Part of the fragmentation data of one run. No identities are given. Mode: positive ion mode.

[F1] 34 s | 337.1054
337.1054 | 1000; 335.1976 | 100; 170.9984 | 94; 297.0786 | 81; 309.9512 | 68; 318.9804 | 68; 179.0733 | 61; 138.0551 | 56; 265.0516 | 53; 276.1241 | 51; 190.0485 | 49; 132.0270 | 45; 208.8813 | 45; 146.1135 | 43

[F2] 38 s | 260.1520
214.1442 | 1000; 260.1491 | 970; 168.1385 | 333; 197.1265 | 207; 215.1505 | 127; 157.1003 | 105; 132.1030 | 94; 136.0666 | 91; 146.0519 | 91; 179.0336 | 85; 86.0993 | 83; 228.1484 | 80; 250.0760 | 77; 97.0305 | 74

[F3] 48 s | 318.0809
295.0634 | 1000; 272.0506 | 748; 290.0562 | 324; 150.0615 | 292; 311.0378 | 287; 296.0689 | 244; 149.0578 | 186; 188.0380 | 155; 312.0337 | 149; 274.0440 | 140; 153.9525 | 135; 170.0285 | 129; 254.0354 | 123; 292.0620 | 123

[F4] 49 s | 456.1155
433.1000 | 1000; 170.9761 | 607; 268.9429 | 525; 351.0236 | 519; 135.9356 | 304; 83.0880 | 244; 434.1117 | 237; 186.9456 | 218; 456.1091 | 199; 433.0517 | 190; 153.9452 | 187; 438.1087 | 180; 171.9555 | 174; 353.1383 | 174

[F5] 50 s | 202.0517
122.0938 | 1000; 202.0524 | 265; 140.1046 | 150; 119.9780 | 43; 97.9926 | 32; 155.1084 | 30

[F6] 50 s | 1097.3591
202.0519 | 1000; 381.1133 | 971; 560.1747 | 681; 220.0628 | 227; 739.2382 | 206; 561.1747 | 180; 382.1146 | 142; 562.1722 | 117; 383.1109 | 96; 203.0553 | 71; 740.2374 | 66; 122.0945 | 48; 204.0472 | 44; 197.0959 | 37

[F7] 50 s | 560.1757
202.0526 | 1000; 381.1129 | 265; 122.0954 | 249; 220.0625 | 240; 203.0555 | 64; 83.0868 | 50; 382.1158 | 46; 204.0484 | 42; 301.1520 | 36; 383.1028 | 30

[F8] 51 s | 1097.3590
202.0520 | 1000; 381.1136 | 747; 560.1745 | 626; 739.2392 | 193; 220.0625 | 145; 382.1167 | 137; 561.1777 | 124; 562.1695 | 73; 203.0559 | 72; 383.1122 | 66; 740.2380 | 54; 204.0496 | 47; 197.0968 | 47; 741.2289 | 38

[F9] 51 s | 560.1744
202.0520 | 1000; 220.0621 | 398; 381.1124 | 353; 122.0939 | 306; 203.0556 | 72; 382.1149 | 64; 383.1125 | 59; 204.0508 | 51; 83.0858 | 49; 119.9738 | 43; 221.0633 | 39; 199.0938 | 30

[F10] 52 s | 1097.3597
202.0519 | 1000; 381.1132 | 736; 560.1735 | 708; 220.0621 | 167; 739.2355 | 164; 561.1770 | 124; 382.1157 | 122; 562.1757 | 109; 383.1099 | 68; 741.2330 | 52; 740.2358 | 51; 203.0547 | 51; 122.0961 | 45; 197.0975 | 41

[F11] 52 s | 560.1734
202.0515 | 1000; 122.0934 | 265; 381.1117 | 255; 220.0617 | 241; 83.0863 | 81; 301.1555 | 50; 119.9723 | 49; 203.0577 | 41; 351.0265 | 40; 383.1174 | 35; 204.0499 | 33; 188.9895 | 30

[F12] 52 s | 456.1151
433.0988 | 1000; 188.9860 | 428; 351.0186 | 404; 135.9400 | 401; 268.9438 | 332; 250.9320 | 283; 170.9780 | 281; 153.9482 | 275; 189.9703 | 243; 286.9504 | 190; 152.9608 | 179; 171.9584 | 179; 434.0975 | 174; 435.0924 | 112

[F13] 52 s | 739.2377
381.1136 | 1000; 202.0512 | 948; 220.0624 | 276; 122.0949 | 269; 382.1162 | 211; 560.1701 | 95; 203.0558 | 91; 383.1139 | 79; 351.0218 | 72; 204.0445 | 67; 512.0724 | 57; 468.1444 | 55; 333.9246 | 43; 197.0964 | 38

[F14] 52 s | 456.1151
433.0998 | 1000; 351.0157 | 353; 188.9871 | 279; 434.1068 | 211; 170.9755 | 187; 284.9116 | 177; 153.9483 | 155; 171.9597 | 152; 135.9374 | 128; 369.0265 | 124; 189.9653 | 122; 186.9479 | 120; 152.9689 | 116; 250.9331 | 116

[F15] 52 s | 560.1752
202.0513 | 1000; 122.0957 | 415; 381.1129 | 380; 220.0614 | 378; 203.0536 | 103; 197.0933 | 91; 83.0857 | 72; 204.0436 | 51; 512.0685 | 45; 119.9734 | 42; 383.1197 | 40; 140.1032 | 35; 301.1551 | 33; 188.9883 | 32

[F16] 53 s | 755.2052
594.1500 | 1000; 268.9420 | 723; 433.0987 | 450; 351.0138 | 313; 170.9755 | 268; 576.1459 | 252; 595.1468 | 214; 100.1125 | 200; 350.0388 | 183; 135.9422 | 166; 333.0128 | 146; 224.0325 | 133; 152.9647 | 113; 288.9477 | 113

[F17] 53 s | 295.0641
272.0491 | 1000; 295.0634 | 422; 290.0608 | 399; 254.0426 | 191; 293.0669 | 153; 171.9536 | 133; 273.0484 | 101; 137.9339 | 84; 170.0823 | 84; 170.0409 | 81; 189.9687 | 81; 292.0665 | 81; 129.1069 | 75; 135.9393 | 75

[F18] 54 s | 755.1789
594.1514 | 1000; 351.0248 | 450; 433.1026 | 420; 100.1140 | 415; 170.9774 | 409; 268.9422 | 385; 595.1544 | 374; 250.9316 | 252; 152.9648 | 233; 135.9378 | 230; 188.9888 | 228; 596.1474 | 187; 400.1998 | 176; 83.0836 | 157

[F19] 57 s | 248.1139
248.1167 | 1000; 119.0678 | 107; 142.0555 | 104; 156.0722 | 101; 215.0135 | 95; 170.0649 | 89; 200.9957 | 89; 187.0512 | 86; 112.9762 | 83; 189.0130 | 77; 152.9451 | 74; 83.0244 | 68; 202.0728 | 68; 204.9606 | 65

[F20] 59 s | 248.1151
248.1128 | 1000; 193.0925 | 111; 227.0984 | 98; 224.1181 | 90; 188.0700 | 88; 189.0713 | 88; 215.0826 | 85; 83.0857 | 73; 98.9860 | 68; 218.9583 | 65; 236.9164 | 65; 237.0297 | 65; 245.1108 | 65; 182.0662 | 63

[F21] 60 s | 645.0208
595.9650 | 1000; 308.0865 | 912; 512.5936 | 882; 527.0961 | 853; 576.0186 | 824; 645.0160 | 824; 499.6042 | 765; 533.1389 | 765; 325.8921 | 736; 419.6723 | 736; 463.0257 | 736; 399.0925 | 706; 465.1622 | 706; 601.0750 | 706

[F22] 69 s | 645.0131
583.1075 | 1000; 454.6876 | 642; 306.0334 | 623; 601.9666 | 623; 443.5229 | 604; 168.0391 | 566; 325.1177 | 566; 513.5967 | 566; 446.8863 | 547; 607.4525 | 491; 166.0439 | 472; 587.9955 | 472; 216.9305 | 453; 423.3608 | 453

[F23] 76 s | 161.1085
144.0823 | 1000; 144.0553 | 133; 131.9793 | 108; 118.9407 | 99; 127.0415 | 78; 155.0588 | 66; 107.9802 | 57; 139.9842 | 57; 116.9740 | 54; 145.0681 | 54

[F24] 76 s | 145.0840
145.0839 | 1000; 122.0194 | 704; 143.0743 | 530; 99.0460 | 400; 117.0517 | 304; 127.0425 | 296; 84.9603 | 287; 98.9874 | 209; 128.9411 | 174

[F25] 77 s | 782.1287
161.1081 | 1000; 144.0809 | 571; 622.0275 | 265; 644.0068 | 96; 515.5490 | 81; 643.2972 | 74; 179.1098 | 70; 340.8689 | 70; 446.1101 | 70; 458.9463 | 70; 162.1135 | 68; 161.0515 | 66; 636.1639 | 63; 143.0736 | 61

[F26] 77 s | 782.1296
144.0806 | 1000; 161.1051 | 770; 623.0387 | 140; 622.0333 | 87; 157.0572 | 81; 161.0726 | 81; 621.3804 | 76; 268.9206 | 72; 621.9560 | 68; 650.4861 | 64; 145.0821 | 62; 332.9174 | 62; 564.9630 | 56; 650.0026 | 56

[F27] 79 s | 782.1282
144.0816 | 1000; 161.1080 | 644; 622.0349 | 239; 586.2775 | 113; 143.0704 | 77; 145.0886 | 73; 523.4516 | 71; 623.0305 | 71; 354.1066 | 66; 309.9468 | 62; 328.2644 | 62; 494.0490 | 60; 427.9122 | 58; 348.0378 | 55

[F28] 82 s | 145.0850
145.0858 | 1000; 122.0227 | 990; 114.9822 | 385; 84.9581 | 344; 99.0364 | 344; 142.0620 | 229; 104.0455 | 167

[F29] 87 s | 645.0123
645.0082 | 1000; 582.6021 | 636; 466.3969 | 600; 257.9769 | 527; 312.9488 | 527; 426.4990 | 509; 469.9322 | 491; 402.8512 | 454; 459.0301 | 454; 594.2007 | 454; 372.6725 | 436; 301.9021 | 418; 407.4040 | 418; 481.2403 | 400

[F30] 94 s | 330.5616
162.0556 | 1000; 282.0309 | 886; 208.0629 | 461; 264.0183 | 428; 149.0588 | 414; 300.0458 | 300; 209.0633 | 206; 228.0525 | 200; 163.0592 | 186; 285.1847 | 175; 246.0080 | 111; 236.0243 | 108; 220.0292 | 106; 265.0241 | 103

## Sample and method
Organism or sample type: Homo sapiens
Acquired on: impact
Study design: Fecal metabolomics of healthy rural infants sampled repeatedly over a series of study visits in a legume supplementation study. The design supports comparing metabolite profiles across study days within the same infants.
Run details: method: C18 reverse phase, ESI positive, Maxis Impact HD; clinical group: healthy; extract: ethanol-water (9:1); material: feces; time: day 0
Project: Malawi Legume Study
Tags: Stool, metabolomics
